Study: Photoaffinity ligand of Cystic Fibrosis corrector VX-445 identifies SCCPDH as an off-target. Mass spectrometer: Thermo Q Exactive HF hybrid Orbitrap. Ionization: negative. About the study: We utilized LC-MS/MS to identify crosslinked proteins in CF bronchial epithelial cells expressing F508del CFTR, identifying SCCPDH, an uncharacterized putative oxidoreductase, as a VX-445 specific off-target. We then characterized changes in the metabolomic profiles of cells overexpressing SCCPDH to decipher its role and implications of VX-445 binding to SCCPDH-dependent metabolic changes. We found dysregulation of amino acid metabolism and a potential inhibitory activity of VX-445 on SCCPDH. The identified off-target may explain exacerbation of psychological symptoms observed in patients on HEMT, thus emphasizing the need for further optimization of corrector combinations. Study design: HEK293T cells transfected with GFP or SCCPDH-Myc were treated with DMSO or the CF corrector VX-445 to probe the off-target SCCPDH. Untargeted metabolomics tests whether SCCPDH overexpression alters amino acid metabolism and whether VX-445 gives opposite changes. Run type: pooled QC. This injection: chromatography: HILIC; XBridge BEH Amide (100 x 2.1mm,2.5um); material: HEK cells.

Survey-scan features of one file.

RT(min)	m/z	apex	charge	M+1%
20.77	107.025	5.8e4	-	-
20.78	91.030	3.1e4	-	-
20.78	116.928	7.6e4	-	-
20.80	96.970	1.9e5	-	-
20.81	104.025	4.2e4	-	-
20.81	91.030	3.3e4	-	-
20.82	89.024	2.0e5	-	-
20.83	96.970	2.0e5	-	-
20.84	90.010	5.2e4	-	-
20.85	134.047	6.7e4	-	-
20.85	104.025	4.3e4	-	-
20.86	132.867	1.0e5	-	-
20.86	134.047	6.6e4	-	-
20.87	116.928	7.5e4	-	-
20.87	91.030	3.2e4	-	-
20.87	132.867	1.1e5	-	-
20.88	89.025	2.1e5	-	-
20.89	107.025	5.9e4	-	-
20.90	89.025	2.0e5	-	-
20.91	132.867	1.1e5	-	-
20.91	91.030	3.5e4	-	-
20.92	116.928	7.0e4	-	-
20.92	104.025	4.5e4	-	-
20.92	91.030	3.2e4	-	-
20.95	91.030	3.1e4	-	-
20.96	89.024	2.0e5	-	-
20.96	116.928	7.3e4	-	-
20.96	91.030	3.6e4	-	-
20.97	78.959	7.3e4	-	-
20.99	104.025	4.6e4	-	-
20.99	116.928	7.5e4	-	-
21.01	89.024	2.0e5	-	-
21.01	132.867	1.0e5	-	-
21.02	134.047	7.2e4	-	-
21.05	90.010	6.4e4	-	-
21.06	78.959	7.2e4	-	-
21.08	91.030	3.1e4	-	-
21.08	116.928	7.2e4	-	-
21.11	132.867	1.1e5	-	-
21.11	104.025	4.7e4	-	-
21.13	89.024	2.0e5	-	-
21.15	96.970	2.0e5	-	-
21.17	116.928	7.4e4	-	-
21.19	109.040	4.7e4	-	-
21.23	90.010	5.8e4	-	-
21.23	132.867	1.1e5	-	-
21.24	91.030	3.7e4	-	-
21.25	89.024	2.1e5	-	-
21.25	134.046	6.9e4	-	-
21.27	134.047	6.2e4	-	-
21.27	107.025	6.0e4	1	8
21.29	116.928	7.2e4	-	-
21.29	134.047	6.2e4	1	8
21.31	78.959	6.9e4	-	-
21.34	91.030	3.4e4	-	-
21.35	106.041	8.3e4	-	-
21.36	89.024	2.0e5	-	-
21.36	91.030	3.1e4	-	-
21.37	96.970	1.9e5	-	-
21.37	132.867	1.1e5	-	-
21.37	134.047	6.7e4	-	-
21.37	90.010	5.9e4	-	-
21.40	134.047	6.0e4	-	-
21.40	107.025	5.2e4	-	-
21.41	116.928	7.3e4	-	-
21.42	91.030	3.3e4	-	-
21.45	89.024	1.9e5	-	-
21.45	134.047	7.0e4	-	-
21.45	107.025	5.5e4	-	-
21.47	89.024	2.0e5	-	-
21.47	104.025	4.6e4	-	-
21.47	91.030	3.2e4	-	-
21.52	107.025	5.6e4	-	-
21.52	91.030	3.0e4	-	-
21.53	96.970	1.8e5	-	-
21.53	132.867	1.0e5	-	-
21.53	116.928	7.6e4	-	-
21.55	96.970	1.8e5	-	-
21.57	78.959	6.9e4	-	-
21.57	96.970	1.9e5	-	-
21.57	132.867	1.1e5	-	-
21.58	134.047	6.4e4	-	-
21.58	89.024	2.0e5	-	-
21.59	116.928	7.6e4	-	-
21.62	89.024	1.9e5	-	-
21.63	78.959	6.6e4	-	-
21.63	107.025	5.3e4	1	8
21.65	106.041	9.9e4	-	-
21.66	132.867	1.0e5	-	-
21.66	134.047	6.1e4	-	-
21.67	107.025	5.8e4	-	-
21.71	96.970	1.9e5	-	-
21.73	132.867	1.0e5	-	-
21.73	78.959	7.0e4	-	-
21.73	134.047	6.8e4	1	8
21.74	109.040	4.3e4	-	-
21.74	91.030	3.3e4	-	-
21.77	132.867	1.1e5	-	-
21.77	116.928	7.3e4	-	-
21.78	91.030	3.1e4	-	-
21.78	89.024	2.0e5	-	-
21.80	116.928	7.0e4	-	-
21.81	91.030	3.4e4	-	-
21.83	109.040	4.2e4	-	-
21.83	89.024	2.0e5	-	-
21.86	116.928	7.6e4	-	-
21.86	106.041	1.0e5	-	-
21.88	134.047	7.4e4	-	-
21.88	104.025	4.4e4	-	-
21.90	90.010	5.6e4	-	-
21.91	134.047	6.5e4	-	-
21.91	109.040	4.3e4	-	-
21.93	89.025	1.9e5	-	-
21.94	132.867	1.1e5	-	-
21.94	91.030	3.1e4	-	-
21.96	90.010	6.1e4	-	-
21.96	89.024	1.9e5	-	-
21.96	96.970	1.8e5	-	-
21.96	116.928	7.2e4	-	-
21.97	132.867	1.1e5	-	-
21.98	134.046	6.2e4	-	-
21.99	91.030	3.1e4	-	-
21.99	132.867	1.1e5	-	-
22.00	134.047	6.6e4	-	-
22.04	134.047	6.5e4	-	-
22.08	132.867	1.1e5	-	-
22.11	116.928	7.1e4	-	-
22.12	91.030	3.1e4	-	-
22.12	89.024	2.0e5	-	-
22.12	134.047	6.7e4	-	-
22.15	96.970	1.8e5	-	-
22.17	107.025	5.6e4	-	-
22.17	134.047	5.8e4	-	-
22.18	132.867	1.0e5	-	-
22.19	132.867	1.0e5	-	-
22.20	89.024	2.1e5	-	-
22.23	91.030	3.0e4	-	-
22.24	134.047	6.0e4	-	-
22.24	107.025	5.3e4	-	-
22.24	132.867	1.0e5	-	-
22.24	116.928	7.5e4	-	-
22.27	106.041	1.2e5	-	-
22.27	116.928	7.6e4	-	-
22.27	91.030	3.3e4	-	-
22.31	116.928	7.5e4	-	-
22.37	132.867	9.8e4	-	-
22.38	91.030	3.2e4	-	-
22.38	132.867	1.1e5	-	-
22.39	96.970	1.7e5	-	-
22.42	89.025	1.9e5	-	-
22.44	116.928	6.6e4	-	-
22.44	96.970	1.7e5	-	-
22.47	132.867	1.1e5	-	-
22.50	132.867	1.1e5	-	-
22.50	116.928	7.9e4	-	-
22.50	134.047	6.3e4	-	-
22.51	89.024	1.9e5	-	-
22.54	91.030	3.1e4	-	-
22.54	89.025	1.8e5	-	-
22.58	116.928	7.7e4	-	-
22.59	89.024	1.8e5	-	-
22.61	132.867	1.0e5	-	-
22.62	96.970	1.7e5	-	-
22.65	96.970	1.7e5	-	-
22.65	132.867	1.1e5	-	-
22.68	116.928	7.7e4	-	-
22.71	134.047	6.2e4	-	-
22.71	91.030	3.3e4	-	-
22.72	132.867	1.0e5	-	-
22.77	116.928	7.3e4	-	-
22.81	104.025	4.2e4	-	-
22.82	96.970	1.6e5	-	-
22.82	132.867	1.1e5	-	-
22.84	96.970	1.6e5	-	-
22.86	91.030	3.0e4	-	-
22.87	96.970	1.6e5	-	-
22.87	116.928	7.9e4	-	-
22.89	78.959	6.1e4	-	-
22.89	132.867	1.1e5	-	-
22.91	134.047	6.4e4	1	8
22.92	106.041	1.2e5	-	-
22.95	89.024	2.0e5	-	-
22.96	132.867	1.0e5	-	-
23.03	132.867	1.0e5	-	-
23.04	132.867	1.1e5	-	-
23.05	91.030	3.3e4	-	-
23.07	96.970	1.6e5	-	-
23.09	89.024	2.0e5	-	-
23.13	89.024	1.9e5	-	-
23.15	89.024	1.9e5	-	-
23.15	106.041	1.3e5	-	-
23.19	132.867	1.1e5	-	-
23.19	89.024	1.9e5	-	-
23.19	134.047	6.7e4	-	-
23.23	96.970	1.6e5	-	-
23.24	134.047	5.8e4	-	-
23.24	89.024	1.8e5	-	-
23.25	134.046	5.2e4	-	-
23.27	134.047	6.5e4	-	-
23.27	89.024	1.8e5	-	-
23.28	96.970	1.5e5	-	-
23.33	132.867	1.0e5	-	-
23.34	134.046	5.6e4	-	-
23.35	96.970	1.5e5	-	-
23.35	91.030	3.0e4	-	-
23.37	96.970	1.4e5	-	-
23.39	132.867	1.1e5	-	-
23.39	116.928	7.7e4	-	-
23.42	89.024	2.0e5	-	-
23.47	132.867	1.0e5	-	-
23.47	96.970	1.5e5	-	-
23.47	106.041	1.2e5	-	-
23.52	96.970	1.5e5	-	-
23.52	132.867	1.0e5	-	-
23.53	116.928	7.5e4	-	-
23.57	89.024	1.8e5	-	-
23.58	91.030	3.1e4	-	-
23.59	89.024	1.9e5	-	-
23.60	132.867	1.0e5	-	-
23.61	116.928	7.3e4	-	-
23.64	116.928	7.2e4	-	-
23.66	96.970	1.4e5	-	-
23.69	106.041	1.2e5	-	-
23.72	132.867	1.1e5	-	-
23.73	116.928	7.3e4	-	-
23.76	89.024	1.9e5	-	-
23.80	89.024	1.9e5	-	-
23.84	132.867	1.0e5	-	-
23.85	116.928	7.1e4	-	-
23.89	96.970	1.4e5	-	-
23.89	106.041	1.6e5	1	6
23.92	132.867	1.0e5	-	-
23.93	134.047	6.4e4	-	-
23.98	116.928	7.3e4	-	-
23.98	89.024	1.8e5	-	-
23.98	132.867	1.0e5	-	-
23.99	96.970	1.3e5	-	-
24.04	96.970	1.3e5	-	-
24.07	89.024	1.8e5	-	-
24.11	96.970	1.3e5	-	-
24.14	96.970	1.3e5	-	-
24.17	89.024	1.8e5	-	-
24.18	96.970	1.3e5	-	-
24.23	89.024	1.8e5	-	-
24.24	96.970	1.3e5	-	-
24.31	132.867	1.0e5	-	-
24.39	96.970	1.3e5	-	-
24.40	106.041	1.4e5	1	6
24.40	116.928	7.1e4	-	-
24.43	89.024	2.0e5	-	-
24.44	134.047	6.8e4	-	-
24.45	96.970	1.2e5	-	-
24.49	106.041	1.8e5	-	-
24.55	132.867	9.9e4	-	-
24.56	89.024	1.8e5	-	-
24.63	106.041	1.4e5	-	-
24.68	132.867	1.0e5	-	-
24.68	106.040	1.3e5	1	6
24.70	96.970	1.3e5	-	-
24.72	89.024	1.8e5	-	-
24.74	106.041	1.7e5	-	-
24.77	106.041	2.2e5	-	-
24.77	83.025	4.3e4	-	-
24.79	96.970	1.2e5	-	-
24.82	89.024	1.8e5	-	-
24.83	116.928	7.0e4	-	-
24.84	96.970	1.2e5	-	-
24.87	89.024	1.8e5	-	-
24.97	106.041	1.1e5	-	-
25.00	96.970	1.1e5	-	-
25.05	89.024	1.8e5	-	-
25.10	106.041	1.2e5	1	5
25.13	89.024	1.8e5	-	-
25.14	96.970	1.1e5	-	-
25.17	96.970	1.2e5	-	-
25.23	132.867	9.4e4	-	-
25.30	132.867	9.5e4	-	-
25.31	106.041	1.9e5	-	-
25.42	106.041	1.9e5	-	-
25.46	89.024	1.9e5	-	-
25.53	132.867	9.8e4	-	-
25.55	89.024	1.8e5	-	-
25.60	106.041	1.3e5	-	-
25.64	106.041	1.1e5	-	-
25.65	132.867	9.5e4	-	-
25.75	96.970	9.9e4	-	-
25.78	89.024	1.8e5	-	-
25.82	106.041	2.0e5	-	-
25.86	132.867	9.1e4	-	-
25.89	106.041	2.1e5	-	-
25.91	106.041	9.4e4	-	-
25.98	106.041	1.6e5	1	5
26.06	132.867	9.4e4	-	-
26.09	106.041	2.0e5	-	-
26.16	106.041	1.5e5	-	-
26.22	106.041	1.6e5	1	4
26.29	89.024	1.8e5	-	-
26.43	106.041	2.2e5	-	-
26.55	106.041	1.4e5	-	-
26.57	106.041	1.3e5	-	-
26.64	106.041	1.7e5	-	-
26.67	106.041	2.0e5	-	-
26.73	106.041	1.5e5	-	-
26.81	106.041	2.1e5	1	5
26.97	106.041	1.7e5	-	-
27.05	106.041	1.5e5	1	6
27.05	89.024	1.7e5	-	-
27.24	106.041	1.5e5	-	-
27.34	106.041	1.7e5	-	-
27.44	106.041	1.8e5	-	-
27.54	106.041	1.6e5	-	-
27.67	106.041	1.9e5	-	-
27.71	106.041	1.6e5	-	-
27.79	106.041	1.4e5	-	-
27.85	106.041	2.0e5	-	-
27.96	106.041	1.4e5	-	-
28.08	106.041	1.9e5	-	-
28.17	106.041	2.2e5	-	-
28.33	106.041	2.0e5	-	-
28.42	106.041	2.1e5	-	-
28.58	106.041	1.8e5	-	-
28.92	106.041	1.8e5	-	-
28.96	106.041	2.3e5	-	-
28.96	83.025	3.2e4	-	-
29.29	106.041	1.9e5	-	-
29.34	106.041	2.0e5	-	-
29.43	83.025	3.6e4	-	-
29.48	106.041	1.2e5	-	-
29.50	106.041	1.8e5	-	-
29.74	106.040	1.5e5	-	-
29.84	106.041	1.8e5	-	-
29.89	106.041	1.3e5	-	-
